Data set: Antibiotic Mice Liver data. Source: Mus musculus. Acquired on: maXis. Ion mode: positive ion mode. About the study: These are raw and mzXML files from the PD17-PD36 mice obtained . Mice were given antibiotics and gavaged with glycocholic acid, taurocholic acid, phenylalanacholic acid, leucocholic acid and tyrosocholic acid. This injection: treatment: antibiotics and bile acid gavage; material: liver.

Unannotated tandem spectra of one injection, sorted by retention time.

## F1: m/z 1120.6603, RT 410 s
86.096 (4.4%)
104.106 (19.6%)
136.078 (4.0%)
184.071 (5.9%)
232.120 (4.1%)
505.341 (5.3%)
522.354 (100.0%)
522.427 (9.4%)
523.359 (28.5%)
524.350 (13.6%)
524.392 (6.0%)
544.328 (12.2%)
546.440 (4.7%)
596.341 (4.1%)

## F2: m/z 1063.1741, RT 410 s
104.104 (26.8%)
522.303 (13.7%)
522.368 (71.6%)
523.352 (18.0%)
524.372 (11.1%)
544.276 (14.9%)
544.347 (100.0%)
545.313 (12.6%)
545.348 (15.9%)
546.368 (18.0%)
547.362 (10.0%)
560.327 (8.8%)
1044.684 (10.8%)
1063.177 (12.8%)

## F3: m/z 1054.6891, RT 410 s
104.099 (2.5%)
184.074 (3.6%)
504.350 (2.7%)
522.223 (2.2%)
522.354 (100.0%)
523.355 (30.0%)
524.362 (6.6%)
525.332 (2.1%)
544.324 (19.2%)
572.368 (2.2%)
1043.693 (23.7%)
1044.695 (10.5%)
1044.739 (8.8%)
1045.717 (5.2%)

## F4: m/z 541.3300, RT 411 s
104.107 (100.0%)
105.110 (3.5%)
146.979 (6.3%)
184.073 (9.9%)
240.095 (3.1%)
339.291 (11.6%)
340.296 (3.4%)
475.208 (4.2%)
485.264 (77.0%)
486.273 (5.3%)
501.234 (3.1%)
504.346 (9.5%)
505.344 (4.0%)
541.332 (5.6%)

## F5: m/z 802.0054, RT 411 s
104.106 (100.0%)
183.153 (5.0%)
184.067 (9.9%)
314.034 (4.9%)
485.260 (12.2%)
522.349 (15.1%)
523.364 (8.2%)
541.335 (7.3%)
544.231 (5.3%)
544.277 (9.4%)
544.337 (41.9%)
545.293 (11.3%)
545.339 (12.7%)
801.994 (12.8%)

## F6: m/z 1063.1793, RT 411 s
104.086 (4.3%)
104.107 (37.2%)
504.365 (5.8%)
522.359 (38.7%)
523.314 (4.8%)
523.372 (7.9%)
536.359 (5.9%)
544.255 (9.1%)
544.338 (100.0%)
545.339 (19.6%)
546.322 (6.0%)
1043.711 (5.4%)
1063.168 (10.7%)

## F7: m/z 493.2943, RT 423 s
86.081 (3.5%)
98.983 (2.8%)
102.049 (4.0%)
104.106 (17.4%)
124.997 (12.7%)
184.072 (100.0%)
202.030 (2.7%)
258.097 (3.6%)
313.269 (3.3%)
478.333 (2.9%)

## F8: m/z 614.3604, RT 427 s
122.061 (16.4%)
140.069 (33.4%)
155.013 (9.8%)
158.081 (21.6%)
176.091 (16.3%)
184.074 (6.6%)
188.927 (6.1%)
194.990 (5.6%)
294.071 (7.3%)
341.303 (100.0%)
342.303 (21.1%)
472.965 (6.3%)
542.317 (8.1%)
560.347 (10.1%)

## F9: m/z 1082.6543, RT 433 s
341.304 (20.1%)
342.309 (6.7%)
422.276 (2.6%)
464.305 (15.6%)
465.312 (6.3%)
482.320 (100.0%)
483.057 (2.3%)
483.266 (2.3%)
483.327 (25.9%)
484.327 (2.2%)
504.209 (2.2%)
504.295 (6.1%)
506.310 (2.1%)
544.347 (2.8%)

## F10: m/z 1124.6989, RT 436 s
184.073 (45.5%)
185.072 (5.2%)
341.261 (3.0%)
341.307 (6.8%)
506.364 (5.2%)
508.297 (3.7%)
518.322 (3.9%)
522.351 (6.3%)
524.252 (3.1%)
524.370 (100.0%)
525.377 (24.5%)
526.312 (11.3%)
526.375 (7.6%)
546.365 (6.4%)

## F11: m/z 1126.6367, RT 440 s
104.101 (9.6%)
105.111 (5.3%)
106.050 (16.1%)
184.069 (8.3%)
341.302 (21.9%)
342.304 (5.4%)
421.284 (5.4%)
508.305 (17.1%)
524.371 (100.0%)
525.374 (31.8%)
526.313 (25.8%)
526.371 (7.7%)
527.314 (16.3%)
657.285 (5.3%)

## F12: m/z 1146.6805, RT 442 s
104.104 (20.1%)
184.069 (8.8%)
479.304 (5.4%)
487.292 (6.3%)
506.371 (5.2%)
524.296 (5.1%)
524.369 (86.2%)
525.370 (15.7%)
525.424 (5.6%)
526.385 (6.9%)
527.370 (5.1%)
546.266 (5.4%)
546.355 (100.0%)
547.360 (41.6%)

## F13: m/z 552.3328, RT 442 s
104.106 (32.7%)
105.110 (6.6%)
184.073 (100.0%)
185.074 (8.5%)
186.075 (4.6%)
282.004 (14.4%)
284.007 (4.8%)
300.013 (10.6%)
314.032 (6.3%)
506.358 (25.2%)
507.363 (9.3%)
524.263 (9.3%)
524.369 (24.9%)
525.374 (9.6%)

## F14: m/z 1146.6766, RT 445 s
104.106 (23.2%)
524.371 (39.1%)
525.378 (13.7%)
546.351 (100.0%)
547.306 (8.8%)
547.349 (49.9%)
548.356 (9.0%)
548.411 (4.6%)

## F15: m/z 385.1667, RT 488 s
128.984 (20.3%)
130.999 (24.0%)
140.984 (100.0%)
142.979 (21.8%)
143.000 (22.6%)
153.989 (26.9%)
154.997 (24.1%)
163.005 (29.1%)
166.997 (42.8%)
170.996 (39.8%)
174.990 (25.1%)
189.006 (26.9%)
191.000 (32.9%)
209.011 (19.0%)

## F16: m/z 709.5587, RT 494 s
184.067 (4.4%)
209.085 (3.6%)
343.196 (6.0%)
351.219 (10.5%)
351.250 (10.0%)
353.266 (100.0%)
354.267 (9.1%)
355.266 (3.8%)
361.178 (9.9%)
365.156 (4.8%)
377.276 (6.2%)
379.282 (88.3%)
380.292 (28.8%)
381.284 (11.4%)

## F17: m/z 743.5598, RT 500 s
135.119 (9.1%)
184.072 (6.8%)
185.014 (6.2%)
213.037 (7.3%)
225.048 (6.9%)
239.060 (5.9%)
265.241 (6.3%)
277.069 (5.6%)
380.288 (6.7%)
381.279 (6.2%)
405.286 (8.4%)
413.230 (11.5%)
415.217 (10.2%)
743.560 (100.0%)

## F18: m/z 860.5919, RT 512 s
184.073 (13.1%)
207.996 (5.3%)
509.225 (8.5%)
509.283 (100.0%)
510.284 (39.8%)
512.279 (5.3%)
675.536 (5.5%)

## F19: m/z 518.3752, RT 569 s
145.078 (5.1%)
187.121 (4.2%)
249.052 (4.3%)
305.127 (42.6%)
306.128 (4.9%)
361.191 (100.0%)
362.120 (4.5%)
362.185 (12.6%)
417.253 (25.5%)
418.258 (8.6%)
473.321 (6.4%)

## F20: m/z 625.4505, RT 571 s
141.014 (3.1%)
165.089 (32.9%)
166.099 (3.8%)
413.975 (8.7%)
455.966 (3.5%)
475.990 (8.6%)
476.981 (3.3%)
477.980 (4.2%)
539.962 (3.6%)
540.009 (12.2%)
558.005 (4.1%)
621.953 (3.2%)
622.029 (100.0%)
623.035 (32.9%)

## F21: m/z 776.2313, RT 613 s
184.077 (16.4%)
223.061 (33.1%)
225.042 (23.1%)
281.051 (16.6%)
285.008 (21.9%)
299.059 (44.8%)
355.070 (100.0%)
356.067 (50.4%)
357.067 (37.3%)
359.027 (47.8%)
371.100 (47.9%)
372.100 (25.7%)
373.100 (15.4%)
429.092 (20.7%)

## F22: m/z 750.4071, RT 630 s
197.061 (3.8%)
198.867 (4.1%)
708.234 (4.1%)
709.382 (100.0%)
710.381 (36.8%)
711.383 (34.7%)
712.383 (13.0%)
713.259 (4.3%)

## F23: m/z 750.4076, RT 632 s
149.003 (2.9%)
385.275 (3.5%)
709.297 (6.7%)
709.379 (100.0%)
710.385 (77.1%)
711.305 (2.8%)
711.385 (64.1%)
712.384 (27.1%)
713.352 (3.0%)
713.394 (5.3%)

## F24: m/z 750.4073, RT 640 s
709.286 (4.0%)
709.384 (100.0%)
710.385 (40.7%)
711.302 (2.4%)
711.381 (45.7%)
712.389 (15.9%)
713.371 (3.2%)

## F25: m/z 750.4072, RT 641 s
709.379 (100.0%)
710.385 (41.6%)
711.384 (53.2%)
712.384 (11.9%)
713.363 (2.1%)

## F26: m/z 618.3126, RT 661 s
228.986 (11.9%)
315.054 (24.6%)
316.055 (19.0%)
333.067 (100.0%)
335.068 (39.2%)
393.965 (15.4%)
475.995 (17.4%)
477.961 (19.0%)
521.201 (25.3%)
521.236 (25.1%)
523.217 (14.7%)
540.001 (25.7%)
558.006 (19.6%)
577.298 (17.1%)

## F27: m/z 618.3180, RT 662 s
331.953 (36.3%)
333.068 (87.7%)
342.058 (36.9%)
368.997 (35.7%)
415.867 (36.9%)
521.229 (47.5%)
522.232 (77.6%)
523.228 (100.0%)
540.009 (58.1%)
557.858 (32.4%)
558.027 (54.7%)

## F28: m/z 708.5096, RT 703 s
439.201 (12.2%)
495.264 (65.0%)
496.263 (26.5%)
497.272 (4.9%)
551.328 (100.0%)
552.335 (33.5%)
553.313 (5.4%)
607.391 (66.1%)
608.397 (29.9%)
609.396 (7.2%)
663.390 (5.3%)
663.452 (41.1%)
664.451 (19.7%)
665.453 (4.7%)

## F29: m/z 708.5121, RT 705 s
439.203 (9.7%)
440.204 (3.7%)
495.264 (84.2%)
496.270 (32.5%)
551.327 (100.0%)
552.334 (33.4%)
553.329 (8.0%)
607.280 (2.9%)
607.388 (78.7%)
608.393 (27.0%)
609.397 (5.1%)
663.451 (39.4%)
664.464 (17.5%)
665.455 (8.4%)

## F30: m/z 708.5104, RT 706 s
439.203 (11.7%)
495.179 (3.0%)
495.264 (83.1%)
496.270 (27.0%)
497.274 (5.0%)
551.330 (100.0%)
552.332 (39.5%)
553.335 (6.9%)
607.392 (84.5%)
608.395 (33.3%)
609.401 (7.3%)
663.455 (41.0%)
664.461 (18.1%)
665.466 (5.1%)

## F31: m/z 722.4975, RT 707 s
495.270 (30.4%)
495.322 (6.9%)
496.259 (14.4%)
551.338 (38.2%)
552.334 (23.7%)
553.331 (12.2%)
607.393 (40.5%)
608.393 (20.3%)
663.452 (13.2%)
664.457 (13.6%)
665.500 (7.7%)
685.295 (8.2%)
685.434 (100.0%)
686.419 (9.3%)
